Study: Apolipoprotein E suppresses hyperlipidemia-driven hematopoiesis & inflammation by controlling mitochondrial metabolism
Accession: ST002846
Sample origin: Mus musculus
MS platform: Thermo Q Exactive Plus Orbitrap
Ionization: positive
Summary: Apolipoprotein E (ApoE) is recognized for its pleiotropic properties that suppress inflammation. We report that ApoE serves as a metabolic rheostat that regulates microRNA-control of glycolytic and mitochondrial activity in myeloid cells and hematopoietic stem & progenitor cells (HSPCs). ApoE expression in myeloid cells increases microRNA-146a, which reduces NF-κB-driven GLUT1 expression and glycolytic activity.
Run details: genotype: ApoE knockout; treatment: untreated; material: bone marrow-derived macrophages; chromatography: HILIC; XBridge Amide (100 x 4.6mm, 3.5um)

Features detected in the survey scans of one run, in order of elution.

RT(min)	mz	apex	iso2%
3.22	651.4068	5.2e5	-
3.22	262.1439	5.1e5	-
3.22	753.4738	4.8e5	-
3.22	549.3404	4.6e5	-
3.22	121.0648	4.2e5	-
3.22	279.0997	4.1e5	-
3.22	804.6020	4.0e5	-
3.22	275.2217	3.7e5	-
3.22	695.4319	3.4e5	-
3.22	344.2432	3.3e5	-
3.22	225.1848	3.1e5	-
3.22	593.3657	3.1e5	-
3.22	307.1879	3.0e5	-
3.22	304.2119	3.0e5	-
3.22	315.2529	2.9e5	-
3.22	253.1796	2.4e5	-
3.25	291.2530	1.1e6	-
3.25	244.1545	1.0e6	-
3.25	437.3737	9.0e5	-
3.25	713.4433	6.2e5	-
3.25	776.5705	5.8e5	-
3.25	296.2430	5.8e5	-
3.25	674.5032	5.3e5	-
3.25	790.5872	4.9e5	-
3.25	227.1278	4.8e5	-
3.25	266.1520	4.5e5	-
3.25	572.4362	4.4e5	-
3.25	244.2272	4.3e5	-
3.25	766.5582	4.2e5	-
3.25	334.2588	3.8e5	-
3.25	757.4690	3.8e5	-
3.25	718.5298	3.7e5	-
3.25	616.4617	3.7e5	-
3.25	327.2513	3.5e5	-
3.25	278.2327	3.5e5	-
3.25	287.2581	3.5e5	-
3.25	211.1693	3.3e5	-
3.25	301.2375	3.3e5	-
3.25	820.5975	3.0e5	-
3.25	273.2428	2.6e5	-
3.25	797.4999	2.5e5	-
3.25	381.1455	2.4e5	-
3.25	101.0597	2.2e5	-
3.25	329.1568	2.1e5	-
3.25	318.1911	2.0e5	-
3.25	336.2743	1.9e5	-
3.25	297.2048	1.9e5	-
3.25	332.2063	1.7e5	-
3.27	840.5659	1.0e6	-
3.27	268.1392	6.6e5	-
3.27	540.4265	6.4e5	-
3.27	230.1387	5.8e5	-
3.27	279.2167	5.6e5	-
3.27	250.1779	5.6e5	-
3.27	312.1654	4.4e5	-
3.27	274.2015	3.8e5	-
3.27	340.2691	2.8e5	-
3.27	229.1799	2.5e5	-
3.30	235.1541	1.0e6	-
3.30	252.1807	9.0e5	-
3.30	277.2374	8.6e5	-
3.30	218.1540	6.9e5	-
3.30	861.4951	5.4e5	-
3.30	320.2067	4.5e5	-
3.30	884.5917	4.0e5	-
3.30	243.1592	3.8e5	-
3.30	328.1753	3.4e5	-
3.30	279.1803	3.0e5	-
3.30	278.1964	2.8e5	-
3.30	257.1750	2.8e5	-
3.30	442.3373	2.8e5	-
3.30	264.1808	2.6e5	-
3.30	213.1123	2.5e5	-
3.30	301.1987	2.4e5	-
3.30	239.1641	2.4e5	-
3.30	259.2270	2.4e5	-
3.30	252.2171	2.0e5	-
3.30	276.1807	2.0e5	-
3.30	261.1699	1.9e5	-
3.30	295.1305	1.9e5	-
3.30	299.1253	1.9e5	-
3.30	447.2926	1.8e5	-
3.30	256.1909	1.8e5	-
3.30	199.9991	1.7e5	-
3.30	313.1993	1.6e5	-
3.30	262.1652	1.5e5	-
3.30	295.1888	1.5e5	-
3.30	289.2009	1.5e5	-
3.30	179.1431	1.3e5	-
3.30	353.2307	1.2e5	-
3.33	329.1935	9.4e5	-
3.33	296.2067	8.0e5	-
3.33	345.1673	7.4e5	-
3.33	282.2276	7.1e5	-
3.33	263.2218	6.8e5	-
3.33	287.2217	5.9e5	-
3.33	265.2011	5.4e5	-
3.33	441.1308	4.7e5	-
3.33	273.1100	4.6e5	-
3.33	403.1748	4.3e5	-
3.33	216.1232	4.0e5	-
3.33	359.1640	3.8e5	-
3.33	260.1859	3.8e5	-
3.33	252.1362	3.6e5	-
3.33	207.1744	3.6e5	-
3.33	236.1624	3.4e5	-
3.33	197.1537	3.3e5	-
3.33	317.1358	3.1e5	-
3.33	257.1356	3.1e5	-
3.33	288.1804	3.0e5	-
3.33	301.1772	2.9e5	-
3.33	273.2061	2.9e5	-
3.33	495.3405	2.8e5	-
3.33	303.1566	2.7e5	-
3.33	349.1047	2.6e5	-
3.33	325.1772	2.6e5	-
3.33	274.1650	2.5e5	-
3.33	301.1620	2.5e5	-
3.33	225.1485	2.4e5	-
3.33	287.1838	2.3e5	-
3.33	215.1643	2.3e5	-
3.33	333.1309	2.3e5	-
3.33	341.1359	2.3e5	-
3.33	219.0917	2.3e5	-
3.33	283.1178	2.2e5	-
3.33	309.2038	2.2e5	-
3.33	306.2275	2.2e5	-
3.33	281.1150	2.1e5	-
3.33	245.2112	2.0e5	-
3.33	285.1687	1.8e5	-
3.33	292.2118	1.8e5	-
3.33	337.1418	1.7e5	-
3.33	327.2151	1.7e5	-
3.33	325.1984	1.7e5	-
3.33	341.1721	1.7e5	-
3.33	319.2477	1.7e5	-
3.33	276.2170	1.6e5	-
3.33	262.2015	1.6e5	-
3.33	334.2227	1.5e5	-
3.33	285.1098	1.4e5	-
3.33	241.0497	1.4e5	-
3.33	309.1099	1.4e5	-
3.33	311.1837	1.3e5	-
3.33	341.2286	1.3e5	-
3.33	313.1412	1.3e5	-
3.33	281.1730	1.2e5	-
3.33	327.1569	1.2e5	-
3.36	275.0892	1.0e6	-
3.36	259.1155	5.0e5	-
3.36	204.1384	4.2e5	-
3.36	246.1701	2.2e5	-
3.36	238.1651	1.9e5	-
3.36	306.1910	1.4e5	-
3.36	259.0943	1.2e5	-
3.36	267.0993	1.2e5	-
3.39	212.1646	5.8e5	-
3.39	200.1646	5.2e5	-
3.39	345.1880	4.0e5	-
3.39	208.1696	4.0e5	-
3.39	238.1206	1.8e5	-
3.39	211.1331	1.4e5	-
3.41	340.2328	6.2e5	-
3.41	231.1592	5.9e5	-
3.41	229.1413	5.5e5	-
3.41	361.1620	3.5e5	-
3.41	112.8957	3.2e5	-
3.41	202.1438	2.2e5	-
3.41	259.1907	2.1e5	-
3.41	115.0754	2.0e5	-
3.41	123.0805	1.9e5	-
3.41	300.2278	1.8e5	-
3.41	261.0868	1.8e5	-
3.41	183.1380	1.8e5	-
3.41	151.0965	1.5e5	-
3.41	295.0941	1.4e5	-
3.41	106.0457	1.3e5	-
3.41	213.1851	1.1e5	-
3.41	323.2429	9.8e4	-
3.41	170.1176	9.0e4	-
3.44	144.9822	9.1e5	-
3.44	146.9803	3.6e5	-
3.44	323.2064	3.0e5	-
3.44	281.2070	2.5e5	-
3.44	299.1614	2.4e5	-
3.44	198.1489	2.2e5	-
3.44	373.2950	1.9e5	-
3.44	360.2740	1.8e5	-
3.44	103.0754	1.7e5	-
3.44	286.2124	1.7e5	-
3.44	167.0485	1.4e5	-
3.44	182.0317	1.3e5	-
3.44	362.2534	1.2e5	-
3.44	138.9384	1.2e5	-
3.44	388.2691	1.2e5	-
3.44	199.1805	1.1e5	-
3.44	313.1622	9.8e4	-
3.44	123.1169	9.5e4	-
3.44	359.2188	9.1e4	-
3.44	402.2845	9.1e4	-
3.44	336.2014	8.4e4	-
3.44	98.9188	7.8e4	-
3.44	303.1781	7.7e4	-
3.44	197.1173	6.3e4	-
3.47	303.1202	1.1e6	-
3.47	247.1540	1.1e6	-
3.47	114.0663	9.9e5	-
3.47	284.2066	8.9e5	-
3.47	265.1648	6.4e5	-
3.47	186.1488	5.9e5	-
3.47	216.1959	5.6e5	-
3.47	234.1492	5.3e5	-
3.47	330.2459	4.2e5	-
3.47	305.1360	3.3e5	-
3.47	245.1748	2.0e5	-
3.47	183.0615	1.8e5	-
3.47	305.2319	1.7e5	-
3.47	136.0618	1.3e5	-
3.47	140.0018	1.3e5	-
3.47	358.2946	1.2e5	-
3.47	114.8927	1.2e5	-
3.47	329.1358	1.1e5	-
3.47	374.2893	1.1e5	-
3.47	255.1586	1.0e5	-
3.47	113.0961	9.3e4	-
3.47	200.0231	8.9e4	-
3.47	234.1702	8.8e4	-
3.47	187.1264	8.7e4	-
3.47	310.1315	7.3e4	-
3.50	251.1747	9.1e5	-
3.50	122.0812	8.8e5	-
3.50	175.1330	5.3e5	-
3.50	191.1278	5.2e5	-
3.50	208.1543	4.8e5	-
3.50	116.0706	4.7e5	-
3.50	233.1747	3.3e5	-
3.50	229.0840	3.3e5	-
3.50	213.1096	2.7e5	-
3.50	96.9218	2.2e5	-
3.50	224.1494	1.9e5	-
3.50	289.1624	1.8e5	-
3.50	235.1902	1.8e5	-
3.50	124.0870	1.6e5	-
3.50	122.0964	1.5e5	-
3.50	202.9693	1.4e5	-
3.50	367.1880	1.4e5	-
3.50	83.0578	1.4e5	-
3.50	321.2634	1.3e5	-
3.50	326.2172	1.3e5	-
3.50	70.0652	1.2e5	-
3.50	343.2464	1.2e5	-
3.50	219.1745	1.1e5	-
3.50	248.1856	1.0e5	-
3.50	260.1491	1.0e5	-
3.50	186.0583	9.9e4	-
3.50	444.2954	8.9e4	-
3.50	114.0914	7.8e4	-
3.53	117.0910	4.7e5	-
3.53	210.1489	3.4e5	-
3.53	247.1668	3.1e5	-
3.53	62.7953	2.7e5	-
3.53	222.0052	1.5e5	-
3.53	237.9790	1.2e5	-
3.53	155.1067	1.2e5	-
3.53	351.2142	1.2e5	-
3.53	381.1681	1.2e5	-
3.55	436.1964	4.3e5	-
3.55	196.1697	4.1e5	-
3.55	67.0418	4.1e5	-
3.55	419.1698	4.0e5	-
3.55	172.1332	3.8e5	-
3.55	312.2382	3.1e5	-
3.55	346.2586	2.8e5	-
3.55	309.2373	2.6e5	-
3.55	317.1936	2.5e5	-
3.55	545.5044	2.0e5	-
3.55	351.1932	1.9e5	-
3.55	214.1440	1.7e5	-
3.55	289.1050	1.6e5	-
3.55	172.0968	1.5e5	-
3.55	457.1257	1.5e5	-
3.55	344.2793	1.4e5	-
3.55	335.2193	1.3e5	-
3.55	115.0866	7.9e4	-
3.58	886.6289	9.9e5	-
3.58	880.5835	7.3e5	-
3.58	517.4733	6.4e5	-
3.58	531.4886	5.3e5	-
3.58	848.6503	4.8e5	-
3.58	228.1596	4.0e5	-
3.58	239.1755	3.7e5	-
3.58	333.1672	2.2e5	-
3.58	559.5192	1.9e5	-
3.58	401.1590	1.5e5	-
3.61	862.6299	1.1e6	-
3.61	372.3471	1.0e6	-
3.61	864.6455	8.6e5	-
3.61	88.3986	8.2e5	-
3.61	90.0646	7.4e5	-
3.61	806.6026	6.6e5	-
3.61	261.0736	6.3e5	-
3.61	88.0647	5.0e5	-
3.61	92.7325	4.9e5	-
3.61	804.5877	4.8e5	-
3.61	846.6333	4.8e5	-
3.61	330.2636	4.6e5	-
3.61	519.4888	3.1e5	-
3.61	92.8440	2.6e5	-
3.61	90.0638	2.5e5	-
3.61	92.7308	2.1e5	-
3.61	195.1228	2.1e5	-
3.61	128.0706	1.4e5	-
3.64	85.5095	1.1e6	-
3.64	90.1774	1.0e6	-
3.64	503.4573	9.7e5	-
3.64	846.5393	9.4e5	-
3.64	284.1704	8.1e5	-
3.64	820.5833	8.1e5	-
3.64	85.1741	6.9e5	-
3.64	89.6180	6.9e5	-
3.64	89.9518	6.4e5	-
3.64	85.5080	6.1e5	-
3.64	90.1758	5.0e5	-
3.64	305.0996	4.6e5	-
3.64	844.5225	4.1e5	-
3.64	828.5522	4.0e5	-
3.64	223.1176	3.9e5	-
3.64	826.6437	3.8e5	-
3.64	89.6164	3.7e5	-
3.64	610.5762	3.7e5	-
3.64	89.7295	3.5e5	-
3.64	825.6173	3.4e5	-
3.64	85.1726	3.2e5	-
3.64	85.2855	3.2e5	-
3.64	582.5457	2.0e5	-
3.64	88.5090	1.6e5	-
3.66	776.5566	1.1e6	-
3.66	772.6186	9.8e5	15
3.66	259.1516	9.2e5	-
3.66	87.0613	8.0e5	-
3.66	275.1258	7.8e5	-
3.66	774.5428	7.6e5	-
3.66	775.5449	7.5e5	-
3.66	254.1963	5.5e5	-
3.66	328.1965	1.9e5	-
3.66	85.2842	1.8e5	-
3.66	86.7261	1.5e5	-
3.69	795.5723	1.1e6	-
3.69	87.3992	8.7e5	-
3.69	800.6139	5.7e5	-
3.69	87.1751	5.4e5	-
3.69	86.7275	3.2e5	-
3.69	332.2430	2.6e5	-
3.69	841.6211	2.3e5	-
3.69	87.1731	1.8e5	-
3.72	84.2846	1.1e6	-
3.72	84.5071	9.7e5	-
3.72	778.5359	7.7e5	-
3.72	344.3157	6.3e5	-
3.72	716.5577	5.8e5	-
3.72	87.5107	4.4e5	-
3.72	84.3961	4.4e5	-
3.72	722.5108	4.2e5	-
3.72	80.5022	4.1e5	-
3.72	87.3980	4.1e5	-
3.72	502.3222	2.7e5	-
3.72	84.3947	2.1e5	-
3.72	87.5092	2.1e5	-
3.72	80.5008	2.0e5	-
3.72	97.0761	1.6e5	-
3.74	198.0526	1.1e6	-
3.74	798.5369	1.1e6	-
3.74	84.6201	9.1e5	-
3.74	239.0792	8.0e5	-
3.74	81.3927	6.9e5	-
3.74	790.5367	5.9e5	-
3.74	728.5210	5.8e5	-
3.74	796.5235	5.4e5	-
3.74	84.2832	5.0e5	-
3.74	84.6186	4.6e5	-
3.74	771.5125	4.4e5	-
3.74	710.5103	3.6e5	-
3.74	704.5565	3.4e5	-
3.74	850.5951	3.4e5	-
3.74	81.5042	3.1e5	-
3.74	218.9819	2.9e5	-
3.74	242.1752	2.8e5	-
3.74	852.6072	2.6e5	-
3.74	190.1442	2.4e5	-
3.74	120.0557	1.5e5	-
3.77	720.5516	8.8e5	-
3.77	826.5952	7.5e5	-
3.77	316.2481	5.0e5	-
3.77	268.1756	4.6e5	-
3.77	318.2274	3.8e5	-
3.77	212.1645	3.3e5	-
3.77	546.3493	2.8e5	-
3.77	702.5412	2.7e5	-
3.77	867.6318	2.3e5	-
3.77	230.1753	1.2e5	-
3.80	307.1880	7.5e5	-
